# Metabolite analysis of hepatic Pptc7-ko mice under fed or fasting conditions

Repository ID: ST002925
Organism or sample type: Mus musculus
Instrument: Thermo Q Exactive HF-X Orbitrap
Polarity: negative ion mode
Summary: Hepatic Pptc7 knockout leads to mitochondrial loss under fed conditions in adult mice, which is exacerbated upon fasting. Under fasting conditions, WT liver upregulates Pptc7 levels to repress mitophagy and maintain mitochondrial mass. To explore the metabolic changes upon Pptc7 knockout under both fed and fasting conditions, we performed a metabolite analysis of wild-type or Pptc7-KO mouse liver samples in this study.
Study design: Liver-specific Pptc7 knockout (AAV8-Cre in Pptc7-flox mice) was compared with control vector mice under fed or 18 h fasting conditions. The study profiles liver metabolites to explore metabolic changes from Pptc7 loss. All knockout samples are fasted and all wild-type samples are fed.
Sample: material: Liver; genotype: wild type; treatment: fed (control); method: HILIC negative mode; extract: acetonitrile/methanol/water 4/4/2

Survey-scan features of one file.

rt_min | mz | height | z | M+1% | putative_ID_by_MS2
0.04 | 112.9845 | 7.3e6 | - | - |
0.07 | 119.0339 | 1.1e7 | - | - |
0.08 | 116.9275 | 6.6e6 | - | - |
0.22 | 143.9905 | 9.4e6 | - | - |
0.30 | 310.9018 | 2.9e7 | - | - |
0.42 | 473.2823 | 5.6e7 | 1 | 30 |
0.42 | 328.0714 | 8.8e6 | - | - |
0.43 | 293.1790 | 5.4e7 | 1 | 15 |
0.43 | 337.2052 | 1.4e7 | - | - |
0.44 | 465.3039 | 7.0e8 | 1 | 30 |
0.44 | 265.1477 | 2.4e8 | 1 | 12 |
0.44 | 309.1739 | 5.7e7 | 1 | 16 |
0.44 | 463.2887 | 5.1e7 | 1 | 30 |
0.44 | 477.3038 | 1.6e7 | 1 | 28 |
0.44 | 479.3196 | 1.3e7 | 1 | 31 |
0.44 | 547.3073 | 1.1e7 | 1 | 36 |
0.44 | 485.2821 | 1.0e7 | 1 | 31 |
0.44 | 381.2314 | 8.7e6 | - | - |
0.44 | 468.3024 | 8.1e6 | - | - |
0.45 | 353.2000 | 3.9e7 | 1 | 17 |
0.45 | 450.2893 | 1.1e7 | 1 | 26 |
0.45 | 425.2575 | 6.1e6 | - | - |
0.46 | 146.9650 | 1.0e8 | - | - |
0.46 | 432.2785 | 7.7e7 | 1 | 25 |
0.46 | 339.1996 | 3.4e7 | 1 | 20 |
0.46 | 588.4665 | 3.0e7 | 1 | 34 |
0.46 | 397.2262 | 1.6e7 | 1 | 19 |
0.46 | 312.0942 | 1.6e7 | 1 | 11 |
0.46 | 314.9276 | 1.0e7 | - | - |
0.47 | 141.0160 | 6.6e7 | 1 | 5 |
0.47 | 574.4510 | 5.9e7 | 1 | 35 |
0.47 | 311.1685 | 4.9e7 | 1 | 19 |
0.47 | 325.1840 | 4.9e7 | 1 | 19 |
0.47 | 602.4460 | 2.4e7 | 1 | 36 |
0.47 | 481.2990 | 2.1e7 | 1 | 27 |
0.47 | 250.1446 | 1.6e7 | - | - |
0.47 | 616.4616 | 1.3e7 | 1 | 36 |
0.47 | 560.4351 | 1.3e7 | 1 | 35 |
0.47 | 695.3120 | 9.8e6 | - | - |
0.47 | 239.0593 | 9.3e6 | - | - |
0.47 | 441.2525 | 8.1e6 | - | - |
0.47 | 493.1532 | 7.7e6 | 1 | 26 |
0.47 | 223.0278 | 6.3e6 | - | - |
0.47 | 165.0400 | 5.9e6 | - | - |
0.47 | 155.0008 | 5.7e7 | 1 | 3 |
0.47 | 249.1493 | 3.6e7 | - | - |
0.47 | 233.1542 | 2.5e7 | 1 | 13 |
0.47 | 339.2325 | 2.5e7 | 1 | 24 |
0.47 | 301.1590 | 2.3e7 | 1 | 22 |
0.47 | 297.1527 | 1.5e7 | - | - |
0.47 | 405.2219 | 1.4e7 | 1 | 30 |
0.47 | 89.0233 | 9.1e6 | - | - |
0.47 | 252.0730 | 8.9e6 | - | - |
0.47 | 305.9391 | 8.7e6 | - | - |
0.47 | 277.1443 | 8.6e6 | - | - |
0.47 | 655.4215 | 8.3e6 | 1 | 40 |
0.47 | 355.2277 | 6.1e6 | 1 | 28 |
0.47 | 397.2051 | 6.0e6 | - | - |
0.47 | 205.1592 | 5.7e6 | - | - |
0.48 | 437.2401 | 6.4e7 | 1 | 24 |
0.48 | 390.2395 | 5.7e7 | 1 | 21 |
0.48 | 604.4616 | 5.5e7 | 1 | 33 |
0.48 | 296.0992 | 3.9e7 | 1 | 14 |
0.48 | 618.4772 | 3.4e7 | 1 | 38 |
0.48 | 268.0317 | 3.3e7 | 1 | 9 | C8H14NO5S2-
0.48 | 590.4457 | 2.3e7 | 1 | 33 |
0.48 | 378.2315 | 1.7e7 | - | - |
0.48 | 395.2434 | 1.2e7 | 1 | 32 |
0.48 | 497.2942 | 1.2e7 | 1 | 31 |
0.48 | 374.7072 | 1.1e7 | 1 | 21 |
0.48 | 358.1688 | 1.0e7 | - | - |
0.48 | 82.9531 | 9.1e6 | - | - |
0.48 | 277.1656 | 8.4e6 | - | - |
0.48 | 284.0087 | 7.4e6 | - | - |
0.48 | 188.1107 | 5.8e6 | - | - |
0.49 | 374.2446 | 2.4e9 | 1 | 24 |
0.49 | 434.2655 | 2.6e8 | 1 | 25 |
0.49 | 417.2504 | 3.8e7 | 1 | 24 |
0.49 | 244.1009 | 3.0e7 | - | - |
0.49 | 350.2005 | 2.6e7 | - | - |
0.49 | 283.1102 | 2.2e7 | - | - |
0.49 | 275.1684 | 1.6e7 | - | - |
0.49 | 373.7763 | 1.6e7 | 1 | 24 |
0.49 | 499.3098 | 1.3e7 | 1 | 32 |
0.49 | 211.1334 | 1.3e7 | - | - |
0.49 | 749.4969 | 1.3e7 | - | - |
0.49 | 295.1153 | 1.2e7 | - | - |
0.49 | 489.2773 | 1.2e7 | 1 | 32 |
0.49 | 221.1542 | 9.3e6 | 1 | 17 |
0.49 | 388.1553 | 6.6e6 | 1 | 25 |
0.50 | 289.9619 | 5.2e8 | 1 | 9 |
0.50 | 165.9782 | 1.5e8 | 1 | 8 |
0.50 | 172.9571 | 4.5e7 | - | - |
0.50 | 333.9881 | 2.6e7 | 1 | 15 | C11H12NO5S3-
0.50 | 410.2213 | 1.6e7 | 1 | 21 |
0.50 | 653.3015 | 1.5e7 | - | - |
0.50 | 243.9774 | 1.4e7 | - | - |
0.50 | 312.0766 | 1.4e7 | - | - |
0.50 | 377.0694 | 1.0e7 | 1 | 18 |
0.50 | 750.4072 | 9.0e6 | 1 | 57 |
0.50 | 665.2146 | 8.7e6 | - | - |
0.50 | 116.9275 | 8.1e6 | - | - |
0.51 | 187.0063 | 6.4e7 | 1 | 7 |
0.51 | 678.4850 | 3.4e7 | - | - |
0.51 | 676.4694 | 1.7e7 | - | - |
0.51 | 252.0366 | 1.2e7 | - | - |
0.51 | 448.2735 | 1.2e7 | 1 | 30 |
0.51 | 154.9464 | 9.2e6 | - | - |
0.51 | 273.9673 | 8.0e6 | - | - |
0.51 | 414.2319 | 7.2e6 | - | - |
0.51 | 569.3152 | 6.6e6 | - | - |
0.51 | 242.0819 | 6.1e6 | - | - |
0.52 | 432.2211 | 3.5e8 | 1 | 27 |
0.52 | 434.2372 | 1.8e8 | 1 | 27 |
0.52 | 473.2177 | 1.1e8 | 1 | 29 |
0.52 | 410.2368 | 5.7e7 | 1 | 23 |
0.52 | 280.1222 | 4.1e7 | - | - |
0.52 | 351.0541 | 1.4e7 | 1 | 18 |
0.52 | 656.5012 | 1.2e7 | 1 | 49 |
0.52 | 674.4538 | 1.2e7 | - | - |
0.52 | 436.2527 | 1.1e7 | - | - |
0.52 | 385.2359 | 9.7e6 | - | - |
0.52 | 239.1285 | 9.2e6 | - | - |
0.52 | 456.2024 | 7.0e6 | - | - |
0.53 | 303.2326 | 5.4e8 | 1 | 23 |
0.53 | 329.2484 | 1.3e8 | 1 | 25 |
0.53 | 299.2014 | 1.2e8 | 1 | 21 |
0.53 | 388.2526 | 9.0e7 | 1 | 19 |
0.53 | 248.1323 | 4.1e7 | - | - |
0.53 | 305.2483 | 3.7e7 | 1 | 23 |
0.53 | 275.1433 | 3.5e7 | - | - |
0.53 | 408.2210 | 3.3e7 | 1 | 20 |
0.53 | 331.2639 | 3.3e7 | - | - |
0.53 | 309.2796 | 2.7e7 | - | - |
0.53 | 208.1006 | 1.6e7 | - | - |
0.53 | 228.0001 | 1.6e7 | - | - |
0.53 | 390.2689 | 1.3e7 | - | - |
0.53 | 307.2638 | 1.3e7 | - | - |
0.53 | 267.1136 | 1.2e7 | - | - |
0.53 | 430.2053 | 5.7e6 | - | - |
0.53 | 327.2326 | 1.7e9 | 1 | 24 |
0.53 | 279.2326 | 6.6e8 | 1 | 20 |
0.53 | 281.2482 | 5.0e8 | 1 | 19 |
0.53 | 255.2326 | 4.6e8 | 1 | 16 |
0.53 | 301.2170 | 3.3e8 | 1 | 21 |
0.53 | 386.2368 | 1.5e8 | 1 | 21 |
0.53 | 283.2638 | 1.3e8 | 1 | 20 |
0.53 | 277.2170 | 1.1e8 | 1 | 21 |
0.53 | 362.2368 | 9.2e7 | 1 | 21 |
0.53 | 354.1740 | 9.0e7 | 1 | 20 |
0.53 | 253.2170 | 8.9e7 | 1 | 18 |
0.53 | 356.1898 | 7.2e7 | 1 | 17 |
0.53 | 360.2211 | 4.7e7 | 1 | 19 |
0.53 | 384.2211 | 4.4e7 | 1 | 17 |
0.53 | 358.2054 | 3.9e7 | 1 | 22 |
0.53 | 400.2159 | 2.7e7 | 1 | 20 |
0.53 | 344.1895 | 2.7e7 | - | - |
0.53 | 382.2054 | 2.0e7 | - | - |
0.53 | 275.2013 | 1.6e7 | - | - |
0.53 | 513.2886 | 9.7e6 | 1 | 34 |
0.53 | 318.0109 | 9.3e6 | - | - |
0.53 | 409.2376 | 9.2e6 | - | - |
0.53 | 237.1855 | 8.8e6 | - | - |
0.53 | 402.2317 | 8.2e6 | - | - |
0.53 | 269.2485 | 7.4e6 | - | - |
0.53 | 325.2171 | 7.0e6 | - | - |
0.54 | 273.9848 | 7.9e8 | 1 | 9 | C9H8NO5S2-
0.54 | 332.1896 | 6.8e7 | 1 | 18 |
0.54 | 330.1740 | 5.4e7 | 1 | 18 |
0.54 | 172.9905 | 2.5e7 | 1 | 8 | C6H6O4S [M-H]-
0.54 | 223.1698 | 2.3e7 | - | - |
0.54 | 225.1855 | 2.3e7 | - | - |
0.54 | 227.2011 | 2.1e7 | - | - |
0.54 | 251.2013 | 1.8e7 | - | - |
0.54 | 249.1857 | 1.7e7 | - | - |
0.54 | 334.2053 | 1.5e7 | 1 | 19 |
0.54 | 352.1586 | 1.3e7 | - | - |
0.54 | 344.1533 | 1.0e7 | 1 | 22 |
0.54 | 374.2004 | 8.9e6 | - | - |
0.54 | 398.2002 | 8.1e6 | - | - |
0.54 | 328.1585 | 8.0e6 | - | - |
0.54 | 396.1848 | 6.0e6 | - | - |
0.55 | 150.0009 | 5.8e7 | 1 | 6 |
0.55 | 764.5506 | 1.8e7 | 1 | 54 |
0.55 | 372.1845 | 1.2e7 | - | - |
0.55 | 197.9625 | 8.2e6 | - | - |
0.55 | 297.2432 | 8.1e6 | - | - |
0.55 | 405.2285 | 7.3e6 | - | - |
0.55 | 199.1696 | 6.5e6 | - | - |
0.55 | 306.1740 | 5.9e6 | - | - |
0.55 | 197.1540 | 5.9e6 | - | - |
0.55 | 212.0051 | 5.8e6 | - | - |
0.56 | 112.9845 | 5.1e9 | 1 | 2 |
0.56 | 226.9779 | 1.8e8 | 1 | 5 |
0.56 | 248.9601 | 1.8e8 | 1 | 4 |
0.56 | 68.9946 | 8.3e7 | - | - |
0.56 | 736.5192 | 5.5e7 | 1 | 45 |
0.56 | 384.9350 | 3.0e7 | - | - |
0.56 | 321.0434 | 2.5e7 | 1 | 17 |
0.56 | 154.9728 | 1.8e7 | - | - |
